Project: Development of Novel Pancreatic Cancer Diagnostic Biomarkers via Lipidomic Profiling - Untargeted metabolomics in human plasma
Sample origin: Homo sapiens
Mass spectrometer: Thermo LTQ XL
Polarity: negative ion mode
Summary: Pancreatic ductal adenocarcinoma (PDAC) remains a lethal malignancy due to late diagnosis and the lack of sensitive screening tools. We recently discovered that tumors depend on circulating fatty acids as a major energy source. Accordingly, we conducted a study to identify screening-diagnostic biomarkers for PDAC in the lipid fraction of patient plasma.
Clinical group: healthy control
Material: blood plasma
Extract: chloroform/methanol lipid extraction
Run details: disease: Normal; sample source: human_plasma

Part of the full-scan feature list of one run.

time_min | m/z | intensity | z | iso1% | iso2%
10.93 | 666.601 | 1.9e4 | - | - | -
10.99 | 692.616 | 2.6e4 | - | - | -
11.07 | 104.954 | 1.7e4 | - | - | -
11.08 | 242.942 | 1.6e4 | - | - | -
11.10 | 249.963 | 1.2e4 | - | - | -
11.29 | 218.971 | 1.2e4 | - | - | -
11.51 | 845.670 | 3.1e4 | 1 | 52 | -
11.97 | 157.011 | 3.0e4 | - | - | -
11.97 | 104.954 | 2.9e4 | - | - | -
11.97 | 170.944 | 2.5e4 | - | - | -
11.97 | 113.989 | 2.2e4 | - | - | -
11.99 | 249.963 | 1.7e4 | - | - | -
12.26 | 240.928 | 1.6e4 | - | - | -
12.34 | 374.905 | 1.7e4 | - | - | -
12.56 | 162.982 | 1.6e4 | - | - | -
12.58 | 859.686 | 3.7e4 | 1 | 52 | -
12.59 | 110.984 | 1.9e4 | - | - | -
12.62 | 218.971 | 1.5e4 | - | - | -
13.10 | 249.962 | 1.5e4 | - | - | -
13.13 | 694.631 | 4.3e4 | 1 | 46 | -
13.34 | 374.905 | 2.1e4 | - | - | -
13.34 | 240.928 | 1.8e4 | - | - | -
13.39 | 249.963 | 1.6e4 | - | - | -
13.89 | 113.989 | 2.5e4 | - | - | -
13.89 | 157.011 | 2.0e4 | - | - | -
13.99 | 162.982 | 1.3e4 | - | - | -
14.73 | 249.963 | 1.8e4 | - | - | -
15.00 | 104.954 | 3.2e4 | - | - | -
15.00 | 240.928 | 2.4e4 | - | - | -
15.00 | 113.989 | 2.0e4 | - | - | -
15.01 | 170.944 | 3.6e4 | - | - | -
15.52 | 113.989 | 1.7e4 | - | - | -
16.39 | 249.963 | 1.9e4 | - | - | -
16.70 | 249.963 | 1.9e4 | - | - | -
17.05 | 374.905 | 2.7e4 | - | - | -
17.11 | 306.918 | 6.0e4 | - | - | -
17.11 | 139.007 | 3.3e4 | - | - | -
17.11 | 104.954 | 2.7e4 | - | - | -
17.29 | 343.993 | 2.2e4 | - | - | -
17.46 | 316.946 | 3.8e5 | - | - | -
17.46 | 384.933 | 1.8e5 | - | - | -
17.48 | 452.921 | 7.2e4 | - | - | -
17.55 | 158.978 | 1.3e5 | - | - | -
17.55 | 226.965 | 1.2e5 | - | - | -
17.55 | 378.917 | 8.7e4 | - | - | -
17.55 | 294.952 | 5.9e4 | - | - | -
17.61 | 164.927 | 3.5e4 | - | - | -
17.71 | 128.975 | 8.5e4 | - | - | -
17.81 | 218.971 | 3.3e4 | - | - | -
17.88 | 343.993 | 4.4e4 | - | - | -
18.19 | 128.975 | 3.8e4 | - | - | -
18.38 | 164.927 | 5.1e4 | - | - | -
18.45 | 164.927 | 3.6e4 | - | - | -
18.54 | 140.986 | 4.7e4 | - | - | -
18.67 | 89.024 | 4.9e4 | - | - | -
18.85 | 89.024 | 5.8e4 | - | - | -
18.92 | 140.986 | 6.5e4 | - | - | -
18.93 | 91.004 | 1.9e5 | - | - | -
19.25 | 91.004 | 3.2e5 | - | - | -
